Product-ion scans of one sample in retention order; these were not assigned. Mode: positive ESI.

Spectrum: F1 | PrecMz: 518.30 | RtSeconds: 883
#M/Z|rel_int
299.061|999
197.117|854
241.143|724
344.976|268
179.107|242
300.062|229
167.055|206
239.127|182
149.045|132
151.112|130
426.797|125
359.028|114
195.102|103
177.113|94
281.050|92
175.075|82
345.975|75
173.059|73
239.095|67
167.070|62
225.043|57
408.787|57
415.036|55
336.802|51
169.122|50
357.208|48
360.030|45
283.030|39

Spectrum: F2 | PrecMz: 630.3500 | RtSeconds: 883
#M/Z|rel_int
227.200|999
228.204|202
287.127|199
177.112|178
197.096|148
241.143|136
197.117|121
239.127|119
215.107|114
243.101|107
285.111|105
175.076|98
225.091|90
437.236|87
179.106|85
217.086|77
481.265|71
525.288|64
269.117|57
393.209|57
241.122|56
195.081|52
367.213|51
303.087|50
241.087|47
185.096|44
505.263|43
195.102|42

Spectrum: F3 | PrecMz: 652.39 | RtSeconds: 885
#M/Z|rel_int
113.060|999
197.117|279
241.143|249
133.086|225
179.107|140
105.034|132
239.128|105
151.112|88
114.063|67
173.060|62
175.075|44
195.102|43
242.147|39
123.117|36
177.112|35
169.122|33
198.121|32

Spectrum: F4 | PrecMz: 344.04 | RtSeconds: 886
#M/Z|rel_int
98.985|999
174.992|490
133.086|163
240.232|110
176.989|106
251.000|92
114.092|67
252.997|50
177.112|37

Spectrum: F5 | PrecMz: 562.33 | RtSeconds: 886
#M/Z|rel_int
197.117|999
241.143|934
239.128|698
175.075|416
179.107|338
195.102|290
173.060|266
177.112|260
167.071|225
219.101|154
177.091|134
285.111|129
240.131|119
393.210|107
437.235|101
481.264|91
217.086|87
525.289|72
169.122|67
225.110|64
195.081|63
169.026|62
547.324|61
426.798|60
349.181|59
379.174|59
241.090|59
461.237|58

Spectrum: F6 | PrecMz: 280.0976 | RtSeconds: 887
#M/Z|rel_int
179.000|999
160.989|602
118.943|576
136.953|350
149.023|267
180.002|72
90.948|59
57.071|45
177.005|42
161.992|40
72.938|31

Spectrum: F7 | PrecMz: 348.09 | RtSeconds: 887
#M/Z|rel_int
98.985|999
174.992|262
113.060|253
245.982|249
176.989|236
263.993|176
305.852|94
252.997|72
272.982|65
306.860|65
249.078|64
288.849|64
291.125|45
247.026|43
245.068|37
201.993|35
307.850|32
246.986|31

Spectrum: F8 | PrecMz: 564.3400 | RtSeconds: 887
#M/Z|rel_int
534.267|999
197.117|939
241.143|890
239.128|470
179.107|317
380.167|308
177.113|287
175.075|271
173.060|200
195.102|192
167.071|163
242.147|132
285.111|129
198.121|123
437.236|117
393.211|108
169.102|101
481.262|95
240.132|90
177.091|81
219.101|79
169.026|79
241.088|77
349.182|74
525.288|73
547.325|71
165.073|70
243.101|67

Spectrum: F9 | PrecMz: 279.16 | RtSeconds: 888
#M/Z|rel_int
179.000|999
160.989|498
149.023|174
118.943|153
136.953|100
180.002|64
177.005|50

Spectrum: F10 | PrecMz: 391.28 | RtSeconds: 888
#M/Z|rel_int
149.023|999
357.068|589
356.070|573
286.010|552
245.982|494
287.007|487
285.009|322
263.992|293
358.068|198
223.064|151
299.061|144
261.041|139
218.995|136
260.034|134
225.043|126
278.044|116
216.044|101
289.037|95
355.069|95
150.027|92
246.987|91
167.034|87
288.849|83
359.067|82
288.002|79
331.082|78
347.899|77
306.859|75

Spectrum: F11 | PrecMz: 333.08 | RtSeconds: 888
#M/Z|rel_int
98.985|999
245.069|273
263.080|163
176.989|105
331.210|90
174.991|59
263.042|45
203.022|44
230.972|42
220.995|38
100.989|33
113.060|32
205.001|30

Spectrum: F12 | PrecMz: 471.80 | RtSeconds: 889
#M/Z|rel_int
239.128|999
195.102|607
133.086|339
173.060|262
171.138|261
336.803|237
253.141|201
177.091|168
175.076|149
426.798|143
381.799|127
318.792|125
149.096|111
338.803|109
207.102|102
217.086|94
363.789|88
167.071|84
408.787|83
153.091|75
242.285|73
443.032|72
179.107|71
177.114|71
442.034|70
396.937|65
197.117|65
393.210|64

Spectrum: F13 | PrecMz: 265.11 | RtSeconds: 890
#M/Z|rel_int
179.000|999
175.977|887
206.995|776
84.960|698
207.031|536
164.985|522
160.989|483
193.987|481
188.985|476
90.948|456
189.021|353
116.964|310
165.007|291
148.990|286
204.008|280
146.974|255
118.943|249
149.961|247
130.979|247
163.028|233
136.953|231
134.974|220
185.997|208
237.908|207
135.945|198
163.964|192
174.034|185
98.985|183

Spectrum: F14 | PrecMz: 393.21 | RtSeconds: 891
#M/Z|rel_int
149.023|999
393.209|798
113.060|195
358.068|139
291.125|105
150.026|101
167.034|79
287.007|75
335.129|69
288.007|62
263.043|60
365.063|51
359.068|51
246.985|49
209.891|49
225.886|44
258.091|43
245.982|40
227.200|39
133.086|37
191.881|35
289.005|34
310.952|31

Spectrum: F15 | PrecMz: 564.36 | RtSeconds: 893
#M/Z|rel_int
534.267|999
197.117|540
241.143|507
239.127|350
380.168|314
177.113|311
175.075|297
179.107|219
173.060|195
167.070|176
195.102|165
285.112|142
437.236|142
393.210|124
481.263|113
219.101|106
535.313|88
505.260|83
169.026|82
241.087|80
349.182|78
195.081|77
169.102|77
461.235|76
525.289|72
198.121|72
549.287|72
177.091|71

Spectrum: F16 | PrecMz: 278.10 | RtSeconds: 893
#M/Z|rel_int
179.000|999
160.989|505
149.023|170
118.943|135
136.953|92
177.005|59

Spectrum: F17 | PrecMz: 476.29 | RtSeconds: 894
#M/Z|rel_int
133.086|999
197.117|919
241.143|675
179.107|330
177.112|298
171.102|257
239.126|237
253.141|197
151.112|183
225.043|164
239.094|159
299.061|146
357.208|146
315.161|137
175.075|135
198.121|127
167.070|118
242.146|111
167.055|99
195.101|97
231.158|97
173.059|84
134.089|77
189.112|64
169.101|61
211.147|58
149.045|57
169.121|54

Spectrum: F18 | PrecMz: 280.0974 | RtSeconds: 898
#M/Z|rel_int
179.000|999
118.943|533
160.989|500
136.953|323
149.023|237
180.003|71
90.948|56
57.071|42
177.005|39

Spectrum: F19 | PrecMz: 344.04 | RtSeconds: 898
#M/Z|rel_int
98.985|999
174.992|499
240.232|205
133.086|199
176.989|96
251.000|87
114.092|66
252.997|50
177.112|47
241.235|39

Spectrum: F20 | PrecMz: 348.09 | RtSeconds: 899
#M/Z|rel_int
98.985|999
245.982|298
174.992|256
176.989|230
113.060|203
263.992|201
305.852|86
272.982|71
252.997|69
249.078|67
288.849|57
306.859|56
247.026|48
291.125|44
245.068|42
246.986|35
201.992|32
139.015|31
307.850|30

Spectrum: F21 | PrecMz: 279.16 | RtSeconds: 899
#M/Z|rel_int
179.000|999
160.989|492
149.023|200
118.943|158
136.953|93
180.002|63
177.005|45

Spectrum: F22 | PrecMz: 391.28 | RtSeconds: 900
#M/Z|rel_int
149.023|999
357.068|577
356.070|555
286.010|542
287.007|500
245.982|481
285.009|320
263.992|300
358.068|188
261.041|164
218.995|157
223.064|134
299.061|121
260.033|119
225.042|115
150.027|108
216.045|104
278.044|101
246.987|97
288.849|94
289.037|81
355.069|81
347.899|78
288.003|78
306.860|77
300.062|77
167.034|77
291.125|70

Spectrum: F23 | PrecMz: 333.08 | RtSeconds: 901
#M/Z|rel_int
98.985|999
245.069|128
176.989|106
263.081|80
174.992|53
100.989|35
331.211|33

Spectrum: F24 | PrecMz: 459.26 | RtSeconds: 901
#M/Z|rel_int
197.117|999
241.143|621
179.107|539
133.086|519
151.112|338
225.043|216
239.095|175
198.120|157
299.061|156
167.056|148
242.147|131
177.112|114
169.122|102
173.060|100
358.039|85
175.075|84
169.026|70
306.860|69
149.045|69
180.110|59
146.117|57
288.850|56
357.208|56
325.211|54
325.809|54
352.357|54
169.101|51
167.070|49

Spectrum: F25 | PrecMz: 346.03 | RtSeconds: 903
#M/Z|rel_int
98.985|999
174.992|400
245.982|167
176.989|158
263.992|113
133.086|94
113.060|80
305.852|73
251.000|63
252.997|61
306.859|49
288.849|44

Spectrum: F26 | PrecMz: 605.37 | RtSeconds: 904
#M/Z|rel_int
605.367|999
173.060|146
239.128|121
175.075|89
167.070|77
177.112|75
195.102|63
197.117|51
179.106|46
379.175|43
241.143|42
169.101|41
197.096|41
285.110|37
239.096|36
413.195|36
225.042|34
219.102|33
481.263|31
225.112|31
217.086|30
243.101|28
593.316|27
195.081|27
425.145|26
437.235|26
549.290|25
393.209|24

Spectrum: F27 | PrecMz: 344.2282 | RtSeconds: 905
#M/Z|rel_int
98.985|999
174.992|155
89.060|114
240.232|57
133.086|48
116.995|34
176.989|33

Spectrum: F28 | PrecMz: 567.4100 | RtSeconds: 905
#M/Z|rel_int
227.200|999
285.112|232
228.204|152
173.060|121
165.073|121
241.086|116
195.081|88
257.117|82
177.112|51
565.259|49
534.267|47
287.127|47
197.117|46
197.096|44
169.101|40
179.107|35
286.115|35
167.070|34
241.143|32
549.288|32
223.076|30

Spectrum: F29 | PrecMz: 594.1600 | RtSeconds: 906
#M/Z|rel_int
285.009|999
355.070|780
299.062|519
239.095|360
356.070|304
286.010|278
173.060|234
357.068|200
287.007|172
177.112|162
268.978|154
418.995|153
300.062|146
247.112|133
167.056|129
243.101|128
285.112|128
379.174|127
303.020|126
167.070|125
344.976|108
241.086|100
287.127|96
175.076|93
197.117|90
221.083|89
197.096|88
165.073|84

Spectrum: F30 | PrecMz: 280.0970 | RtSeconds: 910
#M/Z|rel_int
179.000|999
118.943|527
160.989|501
136.953|385
149.023|299
180.002|73
90.948|61
57.071|50
177.005|40
226.893|34
161.992|32
72.938|30

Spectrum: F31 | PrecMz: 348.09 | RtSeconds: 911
#M/Z|rel_int
98.985|999
174.992|265
176.989|237
245.982|235
263.992|175
113.060|126
305.852|95
252.997|73
306.859|62
288.849|61
249.078|47
291.125|42

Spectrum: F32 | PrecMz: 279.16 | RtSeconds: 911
#M/Z|rel_int
179.000|999
160.989|504
149.023|196
118.943|156
136.953|95
180.002|63
177.005|50

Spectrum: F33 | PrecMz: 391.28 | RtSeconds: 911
#M/Z|rel_int
149.023|999
357.068|494
356.070|486
245.982|430
287.007|414
286.010|396
285.009|257
263.992|250
358.068|151
261.041|146
260.034|138
218.995|134
223.063|117
299.061|112
225.043|105
278.044|103
246.987|97
150.027|96
167.034|92
216.044|83
289.036|81
355.070|78
347.898|69
291.125|69
288.003|68
306.859|63
288.849|62
331.083|61

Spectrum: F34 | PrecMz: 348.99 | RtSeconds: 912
#M/Z|rel_int
98.985|999
113.060|251
245.982|175
263.992|149
176.989|99
249.078|95
305.852|90
174.992|74
201.993|72
57.071|62
306.859|61
253.880|61
90.948|56
151.977|55
226.894|54
89.060|49
71.086|49
171.982|48
95.086|47
268.904|47
55.935|44
81.071|40
72.938|39
207.031|38
139.015|38
240.909|38
220.994|36
69.071|36

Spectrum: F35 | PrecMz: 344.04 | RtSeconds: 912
#M/Z|rel_int
98.985|999
174.992|501
133.086|104
176.989|101
251.000|96
240.232|76
252.997|52

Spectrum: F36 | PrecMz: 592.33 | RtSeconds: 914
#M/Z|rel_int
285.009|999
355.069|837
299.061|397
173.060|390
239.095|339
243.101|226
356.070|222
177.113|207
286.010|200
167.070|189
175.076|181
285.112|169
418.994|166
165.073|153
287.127|141
197.096|127
344.976|126
590.396|121
171.117|117
241.086|116
169.101|116
268.978|109
197.117|106
195.081|105
215.107|105
241.143|102
167.055|96
179.106|94

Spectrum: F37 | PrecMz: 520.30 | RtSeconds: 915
#M/Z|rel_int
299.061|999
300.062|303
344.976|242
167.056|238
301.059|180
285.112|178
149.045|126
359.028|99
426.797|87
177.112|82
345.976|81
281.050|78
241.086|78
239.095|76
225.042|66
346.975|65
415.035|48
151.075|43
408.788|42
197.117|42
360.029|41
173.060|40
283.028|38
257.117|38
175.075|37
167.070|35
302.060|35
223.061|34

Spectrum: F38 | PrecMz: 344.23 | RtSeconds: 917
#M/Z|rel_int
98.985|999
174.992|500
176.989|101
251.000|90
133.086|82
252.997|52

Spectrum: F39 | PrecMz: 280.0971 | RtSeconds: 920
#M/Z|rel_int
179.000|999
149.023|756
118.943|505
160.989|447
136.953|333
57.071|130
150.027|78
180.003|67
90.948|59
177.005|39
197.011|31

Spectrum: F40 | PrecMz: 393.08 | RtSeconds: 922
#M/Z|rel_int
149.023|999
358.068|120
150.027|117
167.034|83
308.808|81
288.007|74
209.117|72
227.200|68
291.125|59
287.007|59
359.066|57
335.130|53
209.891|52
113.060|47
263.043|39
225.886|38
245.982|35
246.986|34
191.881|34
289.005|31
310.951|30

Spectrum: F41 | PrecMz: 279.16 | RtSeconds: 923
#M/Z|rel_int
179.000|999
160.989|490
149.023|200
118.943|161
136.953|83
180.002|65
177.005|48

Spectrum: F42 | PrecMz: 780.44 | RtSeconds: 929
#M/Z|rel_int
762.428|999
780.440|871
763.431|468
367.211|466
608.329|249
517.302|226
732.419|196
534.328|177
368.215|136
535.319|135
764.434|128
750.429|124
277.180|124
241.142|116
239.127|115
323.186|98
733.422|95
305.176|90
518.306|77
609.334|72
778.345|70
485.276|69
751.432|64
714.406|60
565.324|58
259.170|52
295.192|50
249.185|43

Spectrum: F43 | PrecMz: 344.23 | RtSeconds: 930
#M/Z|rel_int
98.985|999
174.992|498
176.989|104
133.086|91
251.000|87
252.997|49

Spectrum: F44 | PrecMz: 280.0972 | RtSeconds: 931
#M/Z|rel_int
179.000|999
160.989|600
118.943|583
136.953|333
149.023|301
180.002|72
90.948|53
57.071|51
177.005|43
161.992|38
208.883|38
226.893|37
72.938|32
150.027|32

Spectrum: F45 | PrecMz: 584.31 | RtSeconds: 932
#M/Z|rel_int
227.201|999
173.060|289
228.204|160
174.063|38
217.086|32

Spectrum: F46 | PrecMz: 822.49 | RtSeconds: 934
#M/Z|rel_int
367.211|999
277.180|274
368.215|234
323.185|181
249.185|159
295.190|140
305.175|91
259.169|75
278.183|50
324.188|40
239.128|34
349.202|34
231.174|34

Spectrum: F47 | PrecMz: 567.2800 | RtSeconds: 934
#M/Z|rel_int
227.200|999
173.060|448
228.204|160
174.063|55
217.086|47
243.101|44
177.113|41
167.070|36
287.127|33
285.112|32
175.076|32
535.312|30

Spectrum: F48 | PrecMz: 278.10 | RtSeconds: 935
#M/Z|rel_int
179.000|999
160.989|513
149.023|194
118.943|141
136.953|77
177.005|59
158.994|33

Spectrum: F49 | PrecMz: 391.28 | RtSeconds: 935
#M/Z|rel_int
149.023|999
245.982|429
357.067|393
356.070|359
286.010|341
287.007|316
263.992|252
285.009|208
260.034|148
261.041|146
358.067|128
218.995|127
225.042|101
278.044|100
150.027|99
223.063|99
299.061|93
216.044|93
167.034|93
289.036|87
246.987|87
355.069|68
306.859|67
291.125|66
347.898|64
288.849|60
288.003|59
331.084|57

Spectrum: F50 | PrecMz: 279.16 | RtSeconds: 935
#M/Z|rel_int
179.000|999
160.989|469
149.023|208
118.943|148
136.953|90
180.002|64
177.005|46
197.011|32

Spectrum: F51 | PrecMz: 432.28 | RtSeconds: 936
#M/Z|rel_int
135.081|999
133.086|898
285.009|396
177.112|274
120.089|231
355.069|228
311.294|220
306.860|186
347.899|165
329.177|161
210.950|145
208.953|138
315.161|132
129.055|130
333.172|124
136.084|123
356.070|112
288.849|103
286.009|103
413.076|102
147.065|95
277.179|89
287.008|87
367.212|70
285.111|69
134.089|69
133.065|66
347.189|66

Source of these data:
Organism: Theonella swinhoei
Mass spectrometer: Q Exactive
Study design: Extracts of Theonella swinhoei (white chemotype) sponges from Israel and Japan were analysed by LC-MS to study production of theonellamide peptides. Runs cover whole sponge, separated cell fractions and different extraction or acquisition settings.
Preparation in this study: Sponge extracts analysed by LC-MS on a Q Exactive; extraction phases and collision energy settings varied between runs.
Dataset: Theonella swinhoei (white chemotype)
